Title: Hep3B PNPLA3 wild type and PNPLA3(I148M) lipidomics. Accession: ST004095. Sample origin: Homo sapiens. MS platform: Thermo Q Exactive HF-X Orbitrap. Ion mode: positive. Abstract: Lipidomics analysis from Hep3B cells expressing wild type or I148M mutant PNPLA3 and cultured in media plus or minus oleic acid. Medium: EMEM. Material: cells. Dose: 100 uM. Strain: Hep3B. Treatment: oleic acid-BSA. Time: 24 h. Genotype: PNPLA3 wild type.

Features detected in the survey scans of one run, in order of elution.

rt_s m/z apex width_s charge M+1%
1169 947.905 1.0e6 6 - -
1169 760.673 7.0e5 9 - -
1169 1486.055 5.4e5 6 - -
1170 1565.412 2.7e6 5 1 98
1170 888.764 2.5e6 9 1 81
1170 1002.809 2.1e6 5 1 76
1170 516.513 1.6e6 5 - -
1170 887.708 1.1e6 5 - -
1170 853.667 8.5e5 10 1 79
1170 931.915 7.1e5 6 - -
1170 1001.757 6.3e5 5 - -
1170 239.148 5.7e5 5 - -
1171 837.693 3.4e6 9 1 49
1171 369.351 3.0e6 9 1 30
1171 863.710 2.1e6 5 1 41
1171 1395.005 1.9e6 9 1 76
1171 913.725 1.0e6 16 - -
1171 682.615 1.0e6 5 - -
1171 914.778 1.0e6 5 - -
1171 726.691 7.6e5 7 - -
1171 964.798 6.2e5 5 - -
1171 788.613 6.1e5 9 - -
1172 1421.020 7.4e6 11 1 89
1172 977.755 3.7e6 5 1 66
1172 1430.009 2.8e6 9 1 124
1172 968.914 2.5e6 5 1 85
1172 951.883 1.8e6 4 1 62
1172 882.809 1.4e6 7 1 80
1172 993.728 1.4e6 7 - -
1172 672.525 9.1e5 15 - -
1172 879.684 6.8e5 5 - -
1172 893.799 6.0e5 7 - -
1172 934.838 5.7e5 5 - -
1173 970.785 4.6e6 6 1 86
1173 383.330 1.7e6 5 - -
1173 864.762 1.2e6 6 1 64
1173 996.856 8.2e5 5 - -
1173 637.623 7.4e5 8 - -
1173 1028.827 6.6e5 5 - -
1174 951.804 7.1e6 5 - -
1174 918.811 1.6e6 6 - -
1174 1001.823 1.4e6 7 - -
1174 970.839 1.4e6 16 - -
1174 955.756 1.2e6 4 - -
1174 1403.998 1.2e6 7 1 99
1174 1451.990 1.1e6 10 1 112
1174 984.803 1.1e6 12 1 90
1174 838.747 8.5e5 4 - -
1175 891.683 6.7e6 6 1 69
1175 926.781 5.9e6 6 1 60
1175 912.801 2.0e6 6 1 61
1175 1250.136 1.3e6 6 1 86
1175 246.101 1.3e6 311 - -
1175 1267.155 1.3e6 5 1 90
1175 338.341 9.3e5 153 - -
1175 682.653 6.7e6 240 - -
1175 571.472 3.3e6 5 1 47
1175 625.518 2.3e6 12 1 45
1175 854.729 1.4e6 7 - -
1175 1728.428 1.4e6 4 1 137
1175 1754.446 1.2e6 4 - -
1175 892.796 1.1e6 7 - -
1175 1479.010 1.1e6 7 - -
1175 1712.474 7.8e5 4 - -
1175 217.684 7.8e5 4 - -
1175 217.690 6.9e5 7 - -
1175 659.512 6.8e5 10 - -
1175 217.935 6.5e5 5 - -
1176 917.698 6.4e6 6 1 54
1176 952.796 5.9e6 7 1 65
1176 1749.490 4.7e6 4 1 140
1176 1723.475 4.4e6 4 1 110
1176 1775.505 3.6e6 7 1 155
1176 879.742 2.6e6 6 - -
1176 684.611 2.3e6 105 - -
1176 1756.451 2.0e6 4 - -
1176 1697.459 1.5e6 4 1 98
1176 1781.463 1.3e6 4 - -
1176 224.188 1.1e6 5 - -
1176 688.633 9.4e5 4 - -
1176 716.551 5.7e5 8 - -
1177 597.487 3.2e6 4 1 40
1177 1456.023 2.6e6 8 1 108
1177 943.714 2.5e6 5 - -
1177 938.816 2.4e6 4 1 48
1177 904.675 2.2e6 4 - -
1177 888.968 2.2e6 4 - -
1177 937.796 1.8e6 6 - -
1177 905.689 1.7e6 4 - -
1177 863.287 1.6e6 6 - -
1177 224.194 1.1e6 4 - -
1178 927.740 7.2e6 5 1 42
1178 1802.526 3.0e6 4 1 47
1178 1801.518 1.7e6 4 - -
1178 651.534 1.6e6 3 - -
1178 701.654 1.1e6 5 - -
1179 1699.473 6.5e6 6 1 124
1179 1673.459 4.7e6 5 1 133
1179 703.654 1.2e6 13 - -
1180 876.764 7.3e6 9 1 68
1180 841.667 6.6e6 8 1 51
1180 683.608 4.6e6 132 - -
1180 1647.446 3.4e6 4 1 76
1180 214.457 3.2e6 10 - -
1180 803.711 1.7e6 7 - -
1180 1645.373 1.6e6 4 - -
1181 1628.392 4.4e6 7 1 131
1181 821.650 4.3e6 7 - -
1181 815.652 3.3e6 7 1 52
1182 1602.377 4.5e6 5 1 98
1182 1576.365 3.1e6 4 1 90
1182 851.753 2.8e6 5 - -
1182 863.786 2.5e6 6 - -
1182 496.423 1.5e6 7 - -
1182 205.181 1.5e6 12 - -
1182 205.436 1.4e6 5 - -
1182 882.754 4.6e6 5 - -
1182 1545.395 4.4e6 4 1 80
1182 821.814 4.3e6 4 - -
1182 813.903 3.2e6 6 - -
1182 827.659 2.6e6 4 - -
1182 211.690 1.7e6 13 - -
1182 302.789 1.6e6 11 - -
1182 205.186 1.6e6 11 - -
1182 1644.374 1.4e6 5 - -
1182 205.432 1.4e6 6 - -
1183 214.454 4.1e6 12 - -
1183 773.663 1.9e6 3 - -
1184 1654.411 3.7e6 8 1 130
1184 211.684 1.5e6 12 - -
1184 724.603 1.4e6 12 - -
1184 847.207 1.4e6 10 - -
1185 854.003 2.8e6 16 - -
1185 996.801 2.7e6 4 1 78
1185 868.686 2.7e6 13 1 58
1185 960.801 2.0e6 24 1 90
1185 211.940 1.2e6 11 - -
1185 512.300 1.1e6 7 - -
1186 927.740 6.1e6 6 1 88
1186 902.783 5.6e6 18 1 79
1186 839.596 2.4e6 13 - -
1186 1829.544 1.9e6 5 - -
1187 943.714 4.5e6 5 1 36
1187 623.503 3.6e6 5 1 54
1187 829.727 3.0e6 9 - -
1187 1802.524 2.6e6 5 - -
1187 1756.462 2.0e6 4 1 87
1187 246.101 1.3e6 10 - -
1187 1731.446 1.2e6 5 - -
1188 1777.521 6.0e6 6 1 125
1188 901.727 4.9e6 7 1 64
1188 888.798 2.3e6 9 1 74
1188 537.535 1.3e6 8 - -
1188 663.639 1.0e6 11 - -
1188 540.447 9.2e5 10 - -
1189 1250.136 2.8e6 5 1 81
1189 1680.431 2.5e6 15 1 120
1189 1706.444 2.4e6 6 - -
1189 1708.452 1.7e6 8 - -
1189 218.194 1.4e6 7 - -
1189 556.441 1.3e6 37 - -
1189 218.188 1.3e6 10 - -
1189 1461.051 1.1e6 10 - -
1189 339.289 8.7e5 14 - -
1190 879.733 2.8e6 8 - -
1190 1267.158 2.3e6 5 1 85
1190 1638.462 1.8e6 5 - -
1190 1732.457 1.5e6 8 - -
1190 856.745 1.4e6 10 - -
1190 664.456 9.9e5 5 - -
1190 867.683 5.3e6 13 - -
1190 578.522 4.9e6 5 1 24
1190 985.880 2.8e6 130 - -
1190 865.284 2.2e6 9 - -
1190 840.589 1.7e6 12 - -
1190 866.273 1.5e6 6 - -
1190 419.315 1.3e6 7 - -
1191 946.841 2.2e6 5 - -
1191 760.582 1.5e6 12 - -
1191 920.826 1.2e6 4 - -
1192 782.722 7.6e6 5 1 67
1192 928.795 5.8e6 10 1 57
1192 880.352 2.3e6 8 - -
1192 881.370 1.5e6 6 - -
1192 880.738 1.2e6 5 - -
1192 713.654 1.1e6 4 - -
1192 282.279 9.5e5 6 - -
1192 628.499 9.1e5 5 - -
1192 217.104 7.7e5 7 - -
1193 893.699 4.7e6 9 1 70
1193 1729.513 4.1e6 10 1 44
1193 919.712 2.8e6 8 - -
1193 920.718 2.6e6 5 - -
1193 627.534 1.9e6 5 - -
1193 1733.466 1.6e6 6 - -
1193 890.729 1.1e6 4 - -
1194 1449.049 5.3e6 14 1 100
1194 1754.522 4.5e6 7 - -
1194 954.812 3.7e6 4 1 67
1194 888.760 3.7e6 4 - -
1194 986.817 2.1e6 6 1 69
1194 855.742 2.0e6 7 - -
1194 1423.035 1.9e6 8 1 96
1194 704.629 1.7e6 21 - -
1194 890.961 1.4e6 5 - -
1194 906.708 1.4e6 5 - -
1194 915.739 1.2e6 5 - -
1195 599.503 5.5e6 6 1 50
1195 1478.077 2.2e6 13 - -
1195 838.786 9.9e5 4 - -
1196 589.518 5.2e6 9 - -
1196 699.603 3.1e6 115 - -
1196 1458.042 1.8e6 14 - -
1196 302.793 1.4e6 14 - -
1197 1004.826 5.5e6 6 1 81
1197 237.196 2.5e6 5 - -
1197 968.883 1.4e6 14 - -
1197 512.415 1.1e6 8 - -
1198 649.518 7.3e6 6 1 47
1198 1791.536 5.8e6 5 1 98
1198 957.400 4.3e6 5 - -
1198 940.315 3.7e6 5 - -
1198 509.456 2.8e6 6 - -
1198 953.814 2.8e6 5 - -
1198 1652.480 2.6e6 6 - -
1198 932.777 2.5e6 5 - -
1198 237.447 1.6e6 5 - -
1198 991.849 1.6e6 5 - -
1199 1739.507 7.1e6 6 1 142
1199 1828.539 6.7e6 5 1 125
1199 1714.496 3.9e6 4 1 152
1199 1626.462 2.8e6 4 - -
1199 683.656 2.0e6 95 - -
1199 658.510 1.6e6 18 - -
1199 237.202 1.5e6 5 - -
1199 230.698 1.2e6 4 - -
1199 644.494 1.0e6 16 - -
1199 1803.538 7.6e6 7 1 112
1199 1777.522 5.1e6 8 1 123
1199 978.813 4.2e6 5 - -
1199 943.714 4.0e6 6 1 65
1199 905.757 3.8e6 5 1 46
1199 623.503 3.4e6 6 - -
1199 523.471 3.3e6 3 - -
1199 813.693 2.6e6 8 1 58
1199 963.906 1.6e6 23 - -
1200 561.487 6.3e6 7 1 35
1200 563.503 5.7e6 8 1 44
1200 1477.075 5.3e6 13 - -
1200 1689.489 4.5e6 7 1 150
1200 551.502 2.8e6 7 - -
1200 718.645 2.5e6 13 1 61
1200 890.781 2.1e6 14 1 76
1200 313.321 1.6e6 17 - -
1200 482.404 1.3e6 23 - -
1200 628.499 1.2e6 6 - -
1200 1499.065 1.2e6 6 - -
1201 839.709 4.6e6 11 1 59
1201 1742.522 4.2e6 8 1 68
1201 665.655 3.9e6 171 - -
1201 1663.474 3.4e6 8 1 92
1201 879.735 2.3e6 6 - -
1201 1701.491 2.2e6 4 1 130
1201 547.471 1.9e6 5 - -
1201 590.522 1.8e6 10 - -
1201 658.596 1.4e6 106 - -
1201 901.725 1.4e6 5 - -
1201 384.325 1.3e6 6 - -
1201 855.684 1.1e6 4 - -
1201 1423.037 1.0e6 6 - -
1202 881.698 2.1e6 9 1 67
1202 894.702 2.0e6 5 - -
1202 917.798 1.7e6 13 - -
1202 942.811 1.2e6 4 - -
1202 419.315 1.1e6 5 - -
1203 865.725 5.4e6 11 1 70
1203 851.709 4.4e6 5 1 61
1203 601.519 3.1e6 7 1 45
1203 1459.042 1.5e6 8 - -
1203 855.740 1.5e6 8 - -
1203 867.683 1.1e6 4 - -
1203 761.587 1.1e6 5 - -
1203 338.341 1.0e6 5 - -
1203 565.566 8.4e5 5 - -
1204 891.740 3.6e6 4 1 58
1204 587.503 2.9e6 6 - -
1204 1473.053 1.9e6 6 - -
1204 669.625 8.0e5 4 - -
1205 919.716 3.5e6 5 - -
1205 971.746 2.7e6 5 - -
1205 723.601 1.8e6 8 - -
1205 700.606 1.6e6 71 - -
1205 724.604 1.5e6 9 - -
1206 933.077 3.4e6 7 - -
1206 917.623 2.4e6 6 - -
1206 934.095 2.3e6 7 - -
1206 1006.840 2.1e6 6 - -
1207 907.773 5.7e6 5 1 79
1207 1768.539 4.0e6 14 1 76
1207 966.844 3.5e6 7 - -
1207 1794.555 3.1e6 6 1 64
1207 231.453 1.8e6 5 - -
1207 231.447 1.6e6 6 - -
1207 369.351 1.1e6 7 - -
1208 979.838 3.7e6 7 - -
1208 1836.524 3.6e6 4 1 131
1208 231.196 3.2e6 5 - -
1208 965.829 3.2e6 5 - -
1208 231.203 2.8e6 5 - -
1208 203.615 2.0e6 4 - -
1208 988.831 1.5e6 5 - -
1208 955.771 6.9e6 7 1 70
1208 972.747 1.9e6 5 - -
1209 651.534 4.5e6 4 1 54
1209 881.750 4.3e6 18 - -
1209 1883.600 3.5e6 3 1 119
1209 934.792 2.7e6 3 - -
1211 1704.511 2.8e6 7 - -
1211 339.289 1.9e6 7 - -
1212 841.583 6.3e6 8 - -
1212 856.049 6.2e6 8 1 66
1212 904.795 4.2e6 6 - -
1212 842.574 3.8e6 6 - -
1212 702.650 2.1e6 207 - -
1213 1634.519 6.3e6 4 - -
1213 212.194 2.9e6 11 - -
1213 212.439 2.7e6 6 - -
1214 857.758 4.9e6 10 - -
1214 1712.485 2.8e6 9 - -
1214 302.794 2.6e6 15 - -
1214 212.444 2.4e6 6 - -
1214 215.406 2.4e6 5 - -
1215 875.688 7.3e6 12 - -
1215 214.455 7.2e6 10 - -
1215 868.257 5.5e6 6 - -
1215 883.418 4.9e6 11 - -
1215 218.698 3.2e6 12 - -
1215 218.692 3.2e6 12 - -
1215 212.188 2.8e6 7 - -
1215 875.257 2.8e6 9 - -
1215 218.943 2.8e6 11 - -
1215 218.949 2.4e6 10 - -
1216 875.867 5.7e6 12 - -
1216 1601.461 4.7e6 5 - -
1216 827.710 4.4e6 6 - -
1216 1737.497 3.6e6 13 1 83
1217 1684.464 3.1e6 7 1 80
1218 854.727 6.6e6 13 - -
1218 908.762 5.4e6 7 - -
1218 892.949 4.1e6 4 - -
1218 1763.514 4.1e6 7 - -
1218 1833.586 4.0e6 5 1 109
1218 225.196 2.2e6 9 - -
1219 225.447 1.5e6 9 - -
1220 984.878 6.5e6 22 - -
1220 931.814 3.7e6 14 - -
1220 663.453 2.4e6 20 - -
1220 905.805 2.0e6 7 - -
1221 1693.522 4.3e6 6 1 151
1221 860.768 4.1e6 8 - -
1221 895.715 3.3e6 10 - -
1221 896.720 3.1e6 6 - -
1221 629.545 2.6e6 6 - -
1221 683.656 1.6e6 22 - -
1222 1762.507 2.6e6 5 - -
1222 687.630 2.2e6 21 - -
1223 1028.861 7.8e6 5 1 94
1223 910.791 4.2e6 5 - -
1223 570.457 2.1e6 22 - -
1223 1789.527 2.0e6 6 1 106
1223 967.883 2.0e6 15 - -
1223 231.700 1.8e6 4 - -
1224 982.839 4.3e6 6 - -
1224 909.783 4.2e6 9 - -
1224 921.730 3.6e6 9 1 73
1224 947.744 3.2e6 5 - -
1224 948.746 3.1e6 4 - -
1224 884.779 2.8e6 6 - -
1224 1026.846 2.7e6 4 - -
1224 723.600 2.4e6 17 - -
1224 231.706 1.4e6 4 - -
1225 703.625 5.5e6 22 - -
1225 956.824 4.8e6 9 1 76
1225 665.597 4.1e6 20 - -
1225 990.849 2.4e6 11 - -
1226 718.645 2.5e6 14 - -
1227 1719.537 7.6e6 11 1 98
1227 1054.879 4.6e6 7 1 81
1227 1847.602 3.6e6 4 1 117
1227 699.603 2.5e6 24 - -
1227 963.906 1.5e6 20 - -
1228 944.825 5.2e6 6 1 67
1228 909.730 4.9e6 5 1 44
1228 1739.511 4.4e6 4 - -
1228 856.416 1.8e6 5 - -
1228 631.565 1.8e6 7 - -
1228 918.811 5.8e6 6 1 70
1228 863.886 4.8e6 4 - -
1228 683.608 4.7e6 23 - -
1228 863.867 4.5e6 4 - -
